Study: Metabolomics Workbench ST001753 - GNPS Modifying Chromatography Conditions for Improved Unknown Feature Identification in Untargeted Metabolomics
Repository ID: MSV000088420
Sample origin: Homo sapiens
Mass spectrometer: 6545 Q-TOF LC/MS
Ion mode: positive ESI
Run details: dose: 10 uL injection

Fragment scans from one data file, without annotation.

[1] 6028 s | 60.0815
44.050 / 1000
45.058 / 268
60.081 / 82
43.018 / 50

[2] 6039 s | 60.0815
44.050 / 1000
45.058 / 221
60.081 / 112
43.018 / 35

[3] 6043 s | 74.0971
46.065 / 1000
44.050 / 324
74.096 / 241
45.058 / 58

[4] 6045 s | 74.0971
46.066 / 1000
44.050 / 469
74.096 / 197
45.058 / 46
42.034 / 34

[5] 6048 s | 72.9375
72.937 / 1000
55.935 / 932
45.034 / 128
41.039 / 81
43.055 / 81
44.013 / 64
57.034 / 53

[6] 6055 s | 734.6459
46.066 / 1000
369.352 / 401
367.224 / 41
175.147 / 25
231.211 / 24
147.116 / 23
370.357 / 23

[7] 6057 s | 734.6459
46.066 / 1000
369.350 / 286
370.355 / 45
161.132 / 38
367.223 / 31
303.231 / 24
111.117 / 21
74.096 / 20

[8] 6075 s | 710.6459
46.066 / 1000
369.351 / 215
343.223 / 92
551.506 / 30

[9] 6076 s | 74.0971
46.065 / 1000
44.050 / 356
74.096 / 194
45.058 / 52

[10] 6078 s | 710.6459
46.066 / 1000
369.351 / 184
343.223 / 67
370.356 / 21
47.069 / 20

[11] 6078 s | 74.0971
46.066 / 1000
44.050 / 333
74.097 / 174
45.058 / 53

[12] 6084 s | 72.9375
72.937 / 1000
55.935 / 755
45.034 / 124
56.050 / 37
44.014 / 26

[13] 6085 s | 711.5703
711.568 / 1000
46.066 / 304
343.223 / 98
370.354 / 26
369.352 / 15
47.068 / 13
325.212 / 12

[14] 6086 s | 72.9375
72.937 / 1000
55.935 / 868
45.034 / 315
43.018 / 104
41.039 / 65
44.014 / 59
45.053 / 47
44.996 / 30
56.114 / 18

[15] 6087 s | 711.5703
711.568 / 1000
46.066 / 218
343.225 / 88
370.354 / 21
369.349 / 16
325.213 / 15
344.225 / 8
47.068 / 7

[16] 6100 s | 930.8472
46.066 / 1000
631.491 / 332
603.532 / 115
632.496 / 64
293.210 / 53
930.846 / 47
88.112 / 37

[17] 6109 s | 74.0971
46.066 / 1000
44.050 / 386
74.097 / 166
45.058 / 54

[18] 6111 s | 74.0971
46.066 / 1000
44.050 / 327
74.097 / 248
45.058 / 55

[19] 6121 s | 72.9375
72.937 / 1000
55.935 / 422
45.034 / 136
43.018 / 49
56.049 / 33
41.040 / 19

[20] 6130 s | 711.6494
46.066 / 1000
370.355 / 111
369.353 / 100
47.069 / 89

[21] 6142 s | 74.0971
46.065 / 1000
44.050 / 431
74.097 / 214
45.058 / 77

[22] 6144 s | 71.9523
71.953 / 1000
55.935 / 440
42.034 / 304
55.957 / 249
44.050 / 246
56.049 / 126
56.009 / 31
70.063 / 30
55.980 / 10

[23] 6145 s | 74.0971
46.066 / 1000
44.050 / 313
74.097 / 234
45.058 / 48

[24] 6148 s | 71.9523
71.952 / 1000
57.058 / 275
44.050 / 188
43.953 / 162
56.049 / 144
55.933 / 36
55.955 / 34
40.021 / 8

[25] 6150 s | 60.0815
44.050 / 1000
45.058 / 261
60.081 / 247
43.018 / 40

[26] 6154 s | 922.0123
922.009 / 1000
46.065 / 9
789.980 / 6
74.097 / 5
479.884 / 5

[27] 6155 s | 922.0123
922.009 / 1000
46.064 / 12
69.070 / 7
789.991 / 6

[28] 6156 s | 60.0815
44.050 / 1000
45.058 / 382
60.081 / 82
43.018 / 68
42.035 / 50
43.992 / 21

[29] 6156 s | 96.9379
55.945 / 1000
55.054 / 930
65.037 / 281
54.937 / 103

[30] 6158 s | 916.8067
881.756 / 1000
599.502 / 815
261.222 / 417
882.761 / 284
603.536 / 275
243.211 / 186
600.509 / 99
317.249 / 98
46.065 / 98
601.519 / 91
339.291 / 59
177.161 / 50
137.131 / 43
135.116 / 41
604.537 / 41
863.755 / 38
263.238 / 38
340.296 / 37
579.529 / 37
578.519 / 35
163.149 / 33
283.233 / 32
337.274 / 27
597.500 / 26
426.335 / 25
769.638 / 25
60.080 / 23
602.501 / 23

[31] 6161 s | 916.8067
881.755 / 1000
599.503 / 763
261.221 / 507
603.532 / 241
882.756 / 183
243.209 / 152
46.066 / 147
600.502 / 126
339.286 / 79
601.520 / 75
604.538 / 40
575.503 / 39
151.147 / 36
579.524 / 35
863.741 / 35
578.515 / 31
79.054 / 30
149.129 / 28
597.482 / 27
244.211 / 26
265.247 / 25
149.096 / 24
317.249 / 24
881.592 / 21
69.070 / 21

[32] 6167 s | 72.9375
55.935 / 1000
72.937 / 969
45.033 / 179
41.038 / 132
44.049 / 108
44.014 / 89
44.997 / 53
42.033 / 44
41.026 / 43

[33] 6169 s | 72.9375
55.935 / 1000
72.937 / 988
43.018 / 200
45.034 / 71
55.056 / 37
42.034 / 31
43.057 / 29
59.960 / 28

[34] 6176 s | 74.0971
46.066 / 1000
44.050 / 391
74.096 / 238
45.058 / 69
45.034 / 24

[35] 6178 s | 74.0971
46.066 / 1000
44.050 / 308
74.097 / 179
45.058 / 40

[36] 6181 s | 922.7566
922.752 / 1000
640.501 / 10
229.120 / 9
639.490 / 9
250.908 / 8
184.070 / 7
789.986 / 7
626.513 / 6
341.928 / 6
167.936 / 6
885.766 / 6
687.310 / 6
168.947 / 6

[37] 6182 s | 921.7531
921.749 / 1000
639.490 / 15
339.293 / 9
319.223 / 8
109.100 / 7

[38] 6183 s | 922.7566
922.753 / 1000
640.497 / 18
626.516 / 11
495.218 / 10
789.981 / 10
639.492 / 8
168.933 / 8
69.070 / 8
121.102 / 7
599.503 / 7
301.212 / 6
171.115 / 6
83.084 / 6
625.510 / 5
74.095 / 5
63.063 / 5

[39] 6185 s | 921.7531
921.749 / 1000
319.224 / 12
67.055 / 7
639.499 / 7
95.085 / 7
95.011 / 5

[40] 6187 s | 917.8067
882.761 / 1000
600.505 / 400
261.221 / 364
599.502 / 207
604.536 / 193
883.760 / 153
603.534 / 136
46.065 / 100
601.508 / 83
864.752 / 78
262.221 / 73
243.210 / 54
363.160 / 44
602.522 / 39
340.293 / 33
339.291 / 32
47.069 / 30
618.510 / 28
137.133 / 27
53.039 / 25
95.087 / 24
75.044 / 23
526.468 / 21
605.539 / 20
147.114 / 20

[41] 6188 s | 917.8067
882.759 / 1000
600.504 / 527
604.535 / 326
261.219 / 289
599.503 / 282
46.066 / 245
883.764 / 161
603.534 / 144
864.750 / 130
339.290 / 74
262.223 / 65
601.515 / 58
149.131 / 58
626.523 / 46
178.166 / 44
602.518 / 43
319.220 / 42
74.096 / 42
243.205 / 40
135.117 / 37
371.089 / 36
613.208 / 33
730.595 / 30
176.152 / 30
605.528 / 29
605.549 / 29
340.286 / 27
259.197 / 27

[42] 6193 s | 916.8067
881.757 / 1000
599.500 / 637
603.533 / 383
261.221 / 261
882.760 / 253
46.065 / 141
600.505 / 102
863.744 / 92
601.517 / 86
604.538 / 74
339.288 / 66
243.209 / 62
578.520 / 55
317.247 / 50
597.486 / 36
262.225 / 29
579.523 / 27
67.055 / 27
265.250 / 24
149.132 / 23
249.258 / 22
107.087 / 21
317.278 / 20

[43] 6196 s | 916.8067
881.756 / 1000
599.501 / 495
261.221 / 335
603.533 / 306
882.761 / 219
46.065 / 138
601.515 / 107
243.210 / 97
863.746 / 82
600.505 / 71
339.287 / 58
317.245 / 52
604.536 / 50
597.488 / 44
615.484 / 26
525.461 / 24
579.521 / 23
85.101 / 22
259.205 / 21
93.068 / 20

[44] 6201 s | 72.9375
72.937 / 1000
55.935 / 774
45.034 / 114
43.019 / 86
44.013 / 72
44.050 / 68
41.040 / 36
70.940 / 29
42.033 / 28
57.055 / 22

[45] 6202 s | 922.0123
922.008 / 1000
639.495 / 10
319.226 / 9
122.106 / 6

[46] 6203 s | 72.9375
55.935 / 1000
72.937 / 571
45.034 / 181
43.017 / 81
44.014 / 28
41.038 / 28

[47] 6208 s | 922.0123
922.008 / 1000
639.496 / 7
640.505 / 6

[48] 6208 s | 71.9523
71.952 / 1000
44.049 / 280
42.034 / 114
55.957 / 111
56.049 / 59
55.934 / 59
43.054 / 39
53.967 / 20
57.058 / 20
70.194 / 18
44.151 / 14

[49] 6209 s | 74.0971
46.066 / 1000
44.050 / 378
74.097 / 227
45.058 / 85

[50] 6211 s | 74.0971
46.066 / 1000
44.050 / 365
74.097 / 179
45.058 / 32

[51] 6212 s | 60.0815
44.050 / 1000
45.058 / 291
60.081 / 200
43.019 / 27
